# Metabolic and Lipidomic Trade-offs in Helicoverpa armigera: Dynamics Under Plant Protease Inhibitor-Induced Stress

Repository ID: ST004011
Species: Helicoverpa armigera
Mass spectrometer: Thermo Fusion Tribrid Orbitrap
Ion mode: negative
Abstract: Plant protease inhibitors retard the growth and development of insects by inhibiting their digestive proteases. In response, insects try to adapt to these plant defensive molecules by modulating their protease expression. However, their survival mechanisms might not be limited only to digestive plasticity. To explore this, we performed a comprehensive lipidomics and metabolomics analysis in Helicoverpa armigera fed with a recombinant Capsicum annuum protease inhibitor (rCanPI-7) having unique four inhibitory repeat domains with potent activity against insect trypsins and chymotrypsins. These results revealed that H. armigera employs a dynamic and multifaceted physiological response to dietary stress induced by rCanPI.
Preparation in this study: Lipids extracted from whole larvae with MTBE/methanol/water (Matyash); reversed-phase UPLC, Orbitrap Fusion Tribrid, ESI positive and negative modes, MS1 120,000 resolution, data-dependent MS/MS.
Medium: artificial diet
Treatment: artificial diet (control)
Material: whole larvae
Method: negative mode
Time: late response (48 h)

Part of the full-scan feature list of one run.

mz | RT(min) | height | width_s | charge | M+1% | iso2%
834.2951 | 5.25 | 1.2e4 | 11 | - | - | -
898.2708 | 5.25 | 1.2e4 | 12 | - | - | -
1112.2612 | 5.25 | 1.1e4 | 12 | - | - | -
691.3680 | 5.28 | 8.9e4 | 14 | 1 | 38 | 11
759.3552 | 5.28 | 2.5e4 | 12 | 1 | 51 | -
762.2956 | 5.28 | 1.5e4 | 14 | - | - | -
667.4066 | 5.28 | 1.3e4 | 12 | 1 | 46 | -
467.3379 | 5.28 | 1.0e4 | 30 | - | - | -
426.3014 | 5.31 | 4.3e4 | 12 | 1 | 35 | -
365.2310 | 5.31 | 1.8e4 | 27 | - | - | -
474.1923 | 5.34 | 2.0e4 | 12 | - | - | -
428.1869 | 5.34 | 1.3e4 | 14 | - | - | -
602.3482 | 5.37 | 5.6e4 | 14 | 1 | 26 | -
539.3524 | 5.37 | 5.5e4 | 12 | 1 | 27 | -
667.2650 | 5.37 | 3.6e4 | 14 | 1 | 29 | -
587.2993 | 5.37 | 2.9e4 | 14 | 1 | 29 | 40
507.3148 | 5.37 | 2.7e4 | 20 | 1 | 31 | -
711.3054 | 5.37 | 1.1e4 | 11 | - | - | -
653.3449 | 5.37 | 1.1e4 | 12 | - | - | -
508.3407 | 5.40 | 3.9e4 | 20 | 1 | 25 | -
570.8368 | 5.40 | 1.1e4 | 36 | - | - | -
506.3251 | 5.43 | 8.2e4 | 18 | 1 | 33 | 11
636.8281 | 5.43 | 1.9e4 | 27 | - | - | -
364.8776 | 5.43 | 1.2e4 | 78 | - | - | -
300.9020 | 5.43 | 1.2e4 | 101 | - | - | -
354.1507 | 5.43 | 1.1e4 | 12 | - | - | -
523.2735 | 5.46 | 2.6e4 | 12 | 1 | 29 | -
398.1400 | 5.46 | 2.6e4 | 14 | - | - | -
469.9128 | 5.46 | 2.1e4 | 96 | - | - | -
432.8651 | 5.46 | 1.6e4 | 75 | - | - | -
568.8405 | 5.46 | 1.6e4 | 76 | - | - | -
382.1453 | 5.46 | 1.2e4 | 11 | - | - | -
502.8496 | 5.46 | 1.2e4 | 50 | - | - | -
353.1424 | 5.49 | 4.5e4 | 20 | - | - | -
572.8519 | 5.49 | 3.0e4 | 96 | - | - | -
640.8396 | 5.49 | 2.3e4 | 99 | - | - | -
401.9253 | 5.49 | 2.0e4 | 94 | - | - | -
553.3299 | 5.49 | 2.0e4 | 25 | 1 | 35 | -
594.8432 | 5.49 | 1.9e4 | 30 | - | - | -
416.3170 | 5.49 | 1.5e4 | 12 | - | - | -
